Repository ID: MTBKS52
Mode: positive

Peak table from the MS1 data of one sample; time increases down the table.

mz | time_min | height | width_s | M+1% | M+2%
593.573 | 17.51 | 6.5e1 | 5 | - | -
642.571 | 17.51 | 4.9e1 | 5 | - | -
560.502 | 17.51 | 4.5e1 | 15 | - | -
525.496 | 17.51 | 3.1e1 | 7 | - | -
686.433 | 17.51 | 3.0e1 | 4 | - | -
487.351 | 17.51 | 2.6e1 | 4 | - | -
623.595 | 17.52 | 6.1e1 | 4 | - | -
682.640 | 17.52 | 5.7e1 | 3 | - | -
702.652 | 17.52 | 5.2e1 | 3 | - | -
510.488 | 17.52 | 4.1e1 | 8 | - | -
532.472 | 17.52 | 3.2e1 | 5 | - | -
555.554 | 17.52 | 3.1e1 | 6 | - | -
102.089 | 17.52 | 2.8e1 | 9 | - | -
394.338 | 17.52 | 1.8e1 | 6 | - | -
686.625 | 17.53 | 6.9e1 | 5 | - | -
680.666 | 17.53 | 6.1e1 | 6 | - | -
562.520 | 17.53 | 5.9e1 | 9 | - | -
670.603 | 17.53 | 5.2e1 | 5 | - | -
685.618 | 17.53 | 3.7e1 | 5 | - | -
616.548 | 17.54 | 6.9e1 | 3 | - | -
644.598 | 17.54 | 6.0e1 | 7 | - | -
612.521 | 17.54 | 3.0e1 | 3 | - | -
506.458 | 17.54 | 2.3e1 | 6 | - | -
538.516 | 17.55 | 7.0e1 | 3 | - | -
609.597 | 17.55 | 6.7e1 | 3 | - | -
591.546 | 17.55 | 6.2e1 | 12 | - | -
574.521 | 17.55 | 5.5e1 | 6 | - | -
669.598 | 17.55 | 4.6e1 | 4 | - | -
551.520 | 17.55 | 4.5e1 | 4 | - | -
573.502 | 17.55 | 3.8e1 | 6 | - | -
534.487 | 17.55 | 3.5e1 | 7 | - | -
508.466 | 17.55 | 3.4e1 | 12 | - | -
217.105 | 17.55 | 3.2e1 | 6 | - | -
473.345 | 17.55 | 3.1e1 | 5 | - | -
527.421 | 17.55 | 1.4e1 | 5 | - | -
619.572 | 17.55 | 7.1e1 | 7 | - | -
675.625 | 17.55 | 6.3e1 | 7 | - | -
599.506 | 17.55 | 4.3e1 | 8 | - | -
730.685 | 17.55 | 3.1e1 | 5 | - | -
511.480 | 17.55 | 2.3e1 | 5 | - | -
528.420 | 17.55 | 2.2e1 | 4 | - | -
527.536 | 17.55 | 1.9e1 | 5 | - | -
493.447 | 17.55 | 1.7e1 | 4 | - | -
593.557 | 17.56 | 6.9e1 | 4 | - | -
647.608 | 17.56 | 6.7e1 | 5 | - | -
676.656 | 17.56 | 6.6e1 | 3 | - | -
536.513 | 17.56 | 6.3e1 | 11 | - | -
182.189 | 17.56 | 5.6e1 | 5 | - | -
641.566 | 17.56 | 4.4e1 | 4 | - | -
753.694 | 17.56 | 2.2e1 | 4 | - | -
527.410 | 17.56 | 1.3e1 | 4 | - | -
588.538 | 17.57 | 5.4e1 | 7 | - | -
730.670 | 17.57 | 4.7e1 | 3 | - | -
520.467 | 17.57 | 3.2e1 | 8 | - | -
313.236 | 17.57 | 3.0e1 | 8 | - | -
542.555 | 17.57 | 2.5e1 | 4 | - | -
498.487 | 17.57 | 2.3e1 | 3 | - | -
781.694 | 17.57 | 1.6e1 | 5 | - | -
478.426 | 17.57 | 1.6e1 | 6 | - | -
124.089 | 17.57 | 1.2e1 | 6 | - | -
128.142 | 17.58 | 6.5e1 | 2 | - | -
443.321 | 17.58 | 3.5e1 | 8 | - | -
520.482 | 17.58 | 3.1e1 | 5 | - | -
556.436 | 17.58 | 2.1e1 | 5 | - | -
172.189 | 17.59 | 6.3e1 | 3 | - | -
145.984 | 17.59 | 5.5e1 | 4 | - | -
401.281 | 17.59 | 4.9e1 | 28 | - | -
357.255 | 17.59 | 4.7e1 | 13 | - | -
429.311 | 17.59 | 3.1e1 | 4 | - | -
339.338 | 17.59 | 2.8e1 | 4 | - | -
698.644 | 17.60 | 3.7e1 | 4 | - | -
129.988 | 17.60 | 3.1e1 | 10 | - | -
709.656 | 17.61 | 4.9e1 | 2 | - | -
531.455 | 17.61 | 3.3e1 | 4 | - | -
385.284 | 17.61 | 2.4e1 | 4 | - | -
116.106 | 17.61 | 2.2e1 | 6 | - | -
574.516 | 17.61 | 5.4e1 | 4 | - | -
547.494 | 17.61 | 2.5e1 | 4 | - | -
265.964 | 17.62 | 5.2e1 | 4 | - | -
158.963 | 17.62 | 4.8e1 | 9 | - | -
539.521 | 17.62 | 4.0e1 | 5 | - | -
717.656 | 17.62 | 3.0e1 | 5 | - | -
597.588 | 17.62 | 2.4e1 | 5 | - | -
226.948 | 17.63 | 6.7e1 | 5 | - | -
672.626 | 17.63 | 6.0e1 | 10 | - | -
649.629 | 17.63 | 5.9e1 | 6 | - | -
642.579 | 17.63 | 5.4e1 | 6 | - | -
158.967 | 17.63 | 4.1e1 | 8 | - | -
519.445 | 17.63 | 2.9e1 | 6 | - | -
430.908 | 17.63 | 2.7e1 | 5 | - | -
523.495 | 17.63 | 2.6e1 | 6 | - | -
529.423 | 17.63 | 2.4e1 | 5 | - | -
567.540 | 17.64 | 6.2e1 | 8 | - | -
579.557 | 17.64 | 5.2e1 | 4 | - | -
102.126 | 17.64 | 2.6e1 | 6 | - | -
756.699 | 17.64 | 2.3e1 | 7 | - | -
647.592 | 17.65 | 5.9e1 | 4 | - | -
615.546 | 17.65 | 4.7e1 | 6 | - | -
511.488 | 17.65 | 2.8e1 | 4 | - | -
494.453 | 17.65 | 2.1e1 | 6 | - | -
764.726 | 17.65 | 2.0e1 | 5 | - | -
576.526 | 17.66 | 6.9e1 | 8 | - | -
790.237 | 17.66 | 6.7e1 | 3 | - | -
654.602 | 17.66 | 5.6e1 | 9 | - | -
783.181 | 17.66 | 5.3e1 | 2 | - | -
670.596 | 17.66 | 5.2e1 | 4 | - | -
522.489 | 17.66 | 4.7e1 | 6 | - | -
265.958 | 17.66 | 4.6e1 | 4 | - | -
708.490 | 17.66 | 4.4e1 | 6 | - | -
798.143 | 17.66 | 3.7e1 | 3 | - | -
521.474 | 17.66 | 3.0e1 | 3 | - | -
555.559 | 17.66 | 2.9e1 | 3 | - | -
509.470 | 17.66 | 2.8e1 | 4 | - | -
630.572 | 17.66 | 6.5e1 | 6 | - | -
673.611 | 17.66 | 5.5e1 | 8 | - | -
699.640 | 17.66 | 5.0e1 | 8 | - | -
791.227 | 17.66 | 5.0e1 | 3 | - | -
508.474 | 17.66 | 3.9e1 | 5 | - | -
583.481 | 17.66 | 3.2e1 | 6 | - | -
547.488 | 17.66 | 3.1e1 | 5 | - | -
554.545 | 17.67 | 7.1e1 | 7 | - | -
658.597 | 17.67 | 6.7e1 | 11 | - | -
563.517 | 17.67 | 5.3e1 | 9 | - | -
724.681 | 17.67 | 4.1e1 | 9 | - | -
663.445 | 17.67 | 4.1e1 | 6 | - | -
713.637 | 17.67 | 3.5e1 | 5 | - | -
339.345 | 17.67 | 2.6e1 | 4 | - | -
512.404 | 17.67 | 1.8e1 | 8 | - | -
486.492 | 17.67 | 1.4e1 | 4 | - | -
672.607 | 17.68 | 6.3e1 | 4 | - | -
575.516 | 17.68 | 5.3e1 | 9 | - | -
613.533 | 17.68 | 3.9e1 | 6 | - | -
533.465 | 17.68 | 3.2e1 | 5 | - | -
773.635 | 17.68 | 2.3e1 | 4 | - | -
616.557 | 17.69 | 7.1e1 | 5 | - | -
591.543 | 17.69 | 6.8e1 | 9 | - | -
551.523 | 17.69 | 5.5e1 | 5 | - | -
712.652 | 17.69 | 4.8e1 | 6 | - | -
584.501 | 17.69 | 3.0e1 | 5 | - | -
763.501 | 17.69 | 2.9e1 | 5 | - | -
542.563 | 17.69 | 2.7e1 | 5 | - | -
482.450 | 17.69 | 2.5e1 | 5 | - | -
491.417 | 17.69 | 1.9e1 | 8 | - | -
690.653 | 17.70 | 6.7e1 | 3 | - | -
645.596 | 17.70 | 6.5e1 | 5 | - | -
609.600 | 17.70 | 6.2e1 | 9 | - | -
629.555 | 17.70 | 5.4e1 | 16 | - | -
577.528 | 17.71 | 6.2e1 | 10 | - | -
669.603 | 17.71 | 4.9e1 | 4 | - | -
677.511 | 17.71 | 2.8e1 | 6 | - | -
492.435 | 17.71 | 2.1e1 | 7 | - | -
478.419 | 17.71 | 2.0e1 | 4 | - | -
576.535 | 17.72 | 7.1e1 | 7 | - | -
603.542 | 17.72 | 6.7e1 | 8 | - | -
661.625 | 17.72 | 6.2e1 | 7 | - | -
705.670 | 17.72 | 3.5e1 | 6 | - | -
569.573 | 17.72 | 2.9e1 | 5 | - | -
541.544 | 17.72 | 2.6e1 | 5 | - | -
641.558 | 17.72 | 4.2e1 | 10 | - | -
570.466 | 17.72 | 3.1e1 | 5 | - | -
597.610 | 17.72 | 3.1e1 | 10 | - | -
507.458 | 17.72 | 3.0e1 | 5 | - | -
517.426 | 17.72 | 2.6e1 | 8 | - | -
536.506 | 17.73 | 5.5e1 | 7 | - | -
665.637 | 17.73 | 5.3e1 | 7 | - | -
671.612 | 17.73 | 5.2e1 | 7 | - | -
522.486 | 17.73 | 4.6e1 | 4 | - | -
611.616 | 17.73 | 4.0e1 | 7 | - | -
477.408 | 17.73 | 1.7e1 | 3 | - | -
470.456 | 17.73 | 1.6e1 | 5 | - | -
847.669 | 17.73 | 1.4e1 | 5 | - | -
568.566 | 17.74 | 6.8e1 | 6 | - | -
538.519 | 17.74 | 6.5e1 | 6 | - | -
562.513 | 17.74 | 5.9e1 | 9 | - | -
563.508 | 17.74 | 5.7e1 | 6 | - | -
628.561 | 17.74 | 5.5e1 | 16 | - | -
524.504 | 17.74 | 5.4e1 | 7 | - | -
719.526 | 17.74 | 4.8e1 | 5 | - | -
520.479 | 17.74 | 3.6e1 | 5 | - | -
429.316 | 17.74 | 2.6e1 | 7 | - | -
757.649 | 17.74 | 2.4e1 | 3 | - | -
789.581 | 17.74 | 1.8e1 | 4 | - | -
173.201 | 17.74 | 1.5e1 | 5 | - | -
619.579 | 17.75 | 7.1e1 | 4 | - | -
630.578 | 17.75 | 6.5e1 | 4 | - | -
684.612 | 17.75 | 5.1e1 | 6 | - | -
508.466 | 17.75 | 3.6e1 | 3 | - | -
523.487 | 17.75 | 3.0e1 | 5 | - | -
512.509 | 17.75 | 2.9e1 | 2 | - | -
659.604 | 17.76 | 7.0e1 | 7 | - | -
631.573 | 17.76 | 6.6e1 | 11 | - | -
588.531 | 17.76 | 6.4e1 | 12 | - | -
673.624 | 17.76 | 6.0e1 | 6 | - | -
643.577 | 17.76 | 5.8e1 | 7 | - | -
537.503 | 17.76 | 4.8e1 | 6 | - | -
691.512 | 17.76 | 3.2e1 | 6 | - | -
693.695 | 17.76 | 2.7e1 | 4 | - | -
639.523 | 17.76 | 2.6e1 | 5 | - | -
528.532 | 17.76 | 2.4e1 | 3 | - | -
651.624 | 17.77 | 6.5e1 | 4 | - | -
565.535 | 17.77 | 6.3e1 | 7 | - | -
574.520 | 17.77 | 5.0e1 | 3 | - | -
685.611 | 17.77 | 4.9e1 | 3 | - | -
597.498 | 17.77 | 2.9e1 | 5 | - | -
633.596 | 17.77 | 7.0e1 | 6 | - | -
644.595 | 17.77 | 6.8e1 | 4 | - | -
575.520 | 17.77 | 4.5e1 | 5 | - | -
681.590 | 17.77 | 3.6e1 | 3 | - | -
226.952 | 17.77 | 3.0e1 | 4 | - | -
385.288 | 17.77 | 2.8e1 | 3 | - | -
583.475 | 17.77 | 2.4e1 | 3 | - | -
106.083 | 17.77 | 2.0e1 | 4 | - | -
479.421 | 17.77 | 1.7e1 | 4 | - | -
577.523 | 17.78 | 6.6e1 | 3 | - | -
534.489 | 17.78 | 4.5e1 | 4 | - | -
545.470 | 17.78 | 4.1e1 | 7 | - | -
484.387 | 17.78 | 2.4e1 | 7 | - | -
674.625 | 17.79 | 6.1e1 | 3 | - | -
463.810 | 17.82 | 6.0e1 | 2 | - | -
100.112 | 17.82 | 4.8e1 | 3 | - | -
246.870 | 17.82 | 4.0e1 | 4 | - | -
139.923 | 17.83 | 3.4e1 | 4 | - | -
109.962 | 17.83 | 2.4e1 | 3 | - | -
201.975 | 17.83 | 6.4e1 | 2 | - | -
126.963 | 17.84 | 3.9e1 | 4 | - | -
370.826 | 17.85 | 4.9e1 | 4 | - | -
286.886 | 17.88 | 3.9e1 | 3 | - | -
212.878 | 17.88 | 2.7e1 | 3 | - | -
313.811 | 17.88 | 6.9e1 | 6 | - | -
253.906 | 17.88 | 6.6e1 | 5 | - | -
341.808 | 17.88 | 6.1e1 | 5 | - | -
254.910 | 17.88 | 6.0e1 | 5 | - | -
133.930 | 17.88 | 3.5e1 | 3 | - | -
217.856 | 17.88 | 2.6e1 | 3 | - | -
412.744 | 17.88 | 2.6e1 | 2 | - | -
458.713 | 17.88 | 1.8e1 | 4 | - | -
203.970 | 17.90 | 2.1e1 | 4 | - | -
129.957 | 17.90 | 2.0e1 | 5 | - | -
348.777 | 17.90 | 1.4e1 | 4 | - | -
102.013 | 17.91 | 2.5e1 | 11 | - | -
124.956 | 17.91 | 1.9e1 | 8 | - | -
127.966 | 17.91 | 1.8e1 | 9 | - | -
410.761 | 17.91 | 1.6e1 | 5 | - | -
275.882 | 17.92 | 6.7e1 | 3 | - | -
130.013 | 17.93 | 1.9e1 | 3 | - | -
138.998 | 17.93 | 1.6e1 | 2 | - | -
300.889 | 17.94 | 3.4e1 | 7 | - | -
139.988 | 17.94 | 3.3e1 | 5 | - | -
109.021 | 17.94 | 2.5e1 | 10 | - | -
146.973 | 17.94 | 1.9e1 | 4 | - | -
420.780 | 17.94 | 2.5e1 | 6 | - | -
100.510 | 17.94 | 2.4e1 | 10 | - | -
125.963 | 17.94 | 1.8e1 | 4 | - | -
404.774 | 17.94 | 1.2e1 | 4 | - | -
112.956 | 17.95 | 5.9e1 | 7 | - | -
169.977 | 17.95 | 5.8e1 | 17 | 19 | -
142.962 | 17.95 | 5.6e1 | 7 | - | -
201.007 | 17.95 | 3.1e1 | 3 | - | -
171.991 | 17.96 | 6.6e1 | 15 | - | -
156.968 | 17.96 | 5.1e1 | 15 | - | -
512.817 | 17.96 | 3.1e1 | 5 | - | -
127.454 | 17.96 | 2.0e1 | 8 | - | -
294.869 | 17.96 | 1.7e1 | 4 | - | -
187.959 | 17.96 | 1.7e1 | 3 | - | -
148.463 | 17.96 | 1.2e1 | 5 | - | -
144.985 | 17.97 | 2.4e1 | 9 | - | -
130.006 | 17.97 | 2.1e1 | 6 | - | -
289.876 | 17.97 | 1.4e1 | 4 | - | -
453.775 | 17.98 | 6.6e1 | 7 | - | -
115.969 | 17.98 | 3.6e1 | 3 | - | -
110.520 | 17.98 | 3.5e1 | 11 | - | -
126.965 | 17.98 | 3.2e1 | 13 | - | -
263.859 | 17.98 | 2.7e1 | 4 | - | -
238.367 | 17.99 | 1.4e1 | 6 | - | -
176.970 | 17.99 | 1.5e1 | 4 | - | -
103.954 | 17.99 | 1.3e1 | 6 | - | -
147.967 | 18.00 | 5.9e1 | 14 | - | -
112.958 | 18.01 | 5.2e1 | 6 | - | -
295.869 | 18.01 | 1.6e1 | 3 | - | -
145.930 | 18.02 | 5.0e1 | 13 | - | -
115.967 | 18.02 | 4.2e1 | 13 | - | -
117.935 | 18.02 | 2.8e1 | 8 | - | -
256.886 | 18.03 | 3.4e1 | 4 | - | -
409.789 | 18.03 | 1.6e1 | 3 | - | -
149.955 | 18.04 | 3.7e1 | 6 | - | -
100.506 | 18.04 | 1.7e1 | 7 | - | -
364.790 | 18.04 | 1.2e1 | 3 | - | -
126.960 | 18.05 | 2.5e1 | 5 | - | -
155.985 | 18.06 | 2.4e1 | 4 | - | -
185.913 | 18.06 | 1.6e1 | 6 | - | -
114.967 | 18.07 | 7.0e1 | 26 | - | -
112.013 | 18.07 | 2.4e1 | 11 | - | -
406.776 | 18.07 | 2.3e1 | 4 | - | -
193.926 | 18.07 | 1.7e1 | 7 | - | -
295.889 | 18.07 | 1.2e1 | 5 | - | -
185.985 | 18.08 | 1.7e1 | 6 | - | -
408.783 | 18.09 | 7.0e1 | 9 | - | -
259.889 | 18.09 | 4.3e1 | 7 | - | -
263.860 | 18.09 | 3.8e1 | 4 | - | -
244.869 | 18.09 | 2.9e1 | 9 | - | -
127.970 | 18.10 | 1.2e1 | 3 | - | -
482.697 | 18.10 | 1.3e1 | 5 | - | -
143.042 | 18.10 | 1.2e1 | 6 | - | -
140.957 | 18.13 | 1.9e1 | 7 | - | -
145.932 | 18.14 | 4.1e1 | 11 | - | -
241.882 | 18.14 | 3.2e1 | 3 | - | -
156.969 | 18.14 | 2.3e1 | 3 | - | -
364.788 | 18.14 | 1.4e1 | 4 | - | -
142.960 | 18.16 | 6.9e1 | 18 | - | -
512.811 | 18.16 | 2.1e1 | 4 | - | -
247.861 | 18.16 | 1.9e1 | 3 | - | -
184.977 | 18.17 | 1.8e1 | 4 | - | -
304.890 | 18.18 | 3.0e1 | 7 | - | -
112.955 | 18.21 | 3.3e1 | 9 | - | -
100.507 | 18.21 | 1.9e1 | 6 | - | -
480.709 | 18.22 | 2.2e1 | 5 | - | -
509.706 | 18.22 | 1.7e1 | 6 | - | -
143.962 | 18.23 | 4.8e1 | 6 | - | -
247.864 | 18.23 | 2.5e1 | 5 | - | -
115.966 | 18.24 | 3.4e1 | 15 | - | -
193.922 | 18.25 | 1.1e1 | 5 | - | -
158.005 | 18.27 | 1.9e1 | 7 | - | -
264.868 | 18.27 | 1.5e1 | 5 | - | -
131.973 | 18.27 | 1.1e1 | 4 | - | -
408.779 | 18.28 | 4.6e1 | 4 | - | -
259.887 | 18.28 | 3.1e1 | 7 | - | -
112.958 | 18.28 | 2.8e1 | 7 | - | -
241.880 | 18.28 | 2.1e1 | 4 | - | -
247.871 | 18.29 | 2.0e1 | 4 | - | -
156.968 | 18.30 | 1.8e1 | 3 | - | -
117.937 | 18.32 | 2.9e1 | 17 | - | -
171.992 | 18.32 | 1.3e1 | 3 | - | -
100.931 | 18.32 | 1.4e1 | 5 | - | -
263.859 | 18.33 | 3.3e1 | 3 | - | -
118.943 | 18.33 | 2.9e1 | 7 | - | -
303.879 | 18.34 | 1.4e1 | 3 | - | -
115.969 | 18.36 | 3.1e1 | 4 | - | -
145.938 | 18.38 | 5.2e1 | 4 | - | -
135.943 | 18.38 | 1.5e1 | 6 | - | -
137.966 | 18.38 | 1.3e1 | 5 | - | -
117.934 | 18.39 | 2.7e1 | 7 | - | -
112.956 | 18.40 | 2.6e1 | 11 | - | -
135.948 | 18.41 | 2.3e1 | 4 | - | -
157.996 | 18.42 | 2.2e1 | 4 | - | -
275.891 | 18.42 | 1.7e1 | 3 | - | -
142.959 | 18.43 | 4.4e1 | 4 | - | -
235.868 | 18.43 | 1.6e1 | 6 | - | -
241.890 | 18.45 | 1.5e1 | 5 | - | -
263.865 | 18.48 | 3.2e1 | 9 | - | -
100.934 | 18.48 | 1.5e1 | 4 | - | -
100.929 | 18.49 | 1.8e1 | 4 | - | -
246.865 | 18.50 | 5.2e1 | 16 | - | -
142.961 | 18.51 | 5.2e1 | 11 | - | -
287.892 | 18.52 | 1.7e1 | 5 | - | -
193.922 | 18.52 | 1.2e1 | 6 | - | -
117.935 | 18.53 | 3.7e1 | 6 | - | -
363.784 | 18.54 | 1.5e1 | 7 | - | -
276.895 | 18.55 | 1.4e1 | 5 | - | -
155.002 | 18.58 | 1.3e1 | 3 | - | -
114.966 | 18.60 | 2.2e1 | 3 | - | -
146.937 | 18.64 | 3.1e1 | 16 | - | -
130.966 | 18.65 | 5.2e1 | 21 | - | -
146.934 | 18.65 | 3.0e1 | 6 | - | -
107.951 | 18.65 | 2.3e1 | 24 | - | -
159.967 | 18.69 | 2.8e1 | 14 | - | -
145.954 | 18.73 | 1.8e1 | 4 | - | -
114.965 | 18.75 | 2.2e1 | 7 | - | -
128.951 | 18.76 | 5.4e1 | 29 | - | -
186.958 | 18.76 | 3.3e1 | 6 | - | -
100.931 | 18.76 | 2.3e1 | 24 | - | -
263.867 | 18.78 | 1.9e1 | 5 | - | -
163.945 | 18.78 | 1.3e1 | 8 | - | -
117.936 | 18.80 | 4.1e1 | 4 | - | -
111.967 | 18.81 | 1.3e1 | 8 | - | -
145.933 | 18.81 | 3.8e1 | 5 | - | -
246.863 | 18.81 | 2.4e1 | 3 | - | -
118.940 | 18.83 | 7.1e1 | 8 | - | -
143.959 | 18.87 | 4.2e1 | 35 | - | -
263.864 | 18.87 | 2.3e1 | 7 | - | -
408.775 | 18.87 | 1.6e1 | 6 | - | -
128.948 | 18.90 | 3.5e1 | 4 | - | -
186.958 | 18.90 | 2.8e1 | 9 | - | -
117.936 | 18.91 | 4.8e1 | 22 | - | -
139.961 | 18.91 | 2.6e1 | 13 | - | -
114.966 | 18.91 | 1.9e1 | 7 | - | -
135.945 | 18.96 | 3.7e1 | 16 | - | -
258.884 | 18.98 | 2.9e1 | 4 | - | -
262.853 | 18.98 | 1.2e1 | 7 | - | -
145.933 | 19.02 | 4.7e1 | 5 | - | -
107.948 | 19.03 | 2.3e1 | 21 | - | -
241.884 | 19.03 | 1.5e1 | 6 | - | -
130.964 | 19.05 | 2.9e1 | 5 | - | -
258.884 | 19.05 | 2.2e1 | 4 | - | -
408.781 | 19.10 | 1.3e1 | 4 | - | -
114.969 | 19.10 | 1.2e1 | 7 | - | -
130.968 | 19.13 | 2.8e1 | 5 | - | -
107.953 | 19.14 | 2.5e1 | 16 | - | -
163.939 | 19.15 | 2.0e1 | 8 | - | -
263.862 | 19.16 | 1.5e1 | 5 | - | -
186.954 | 19.19 | 2.5e1 | 11 | - | -
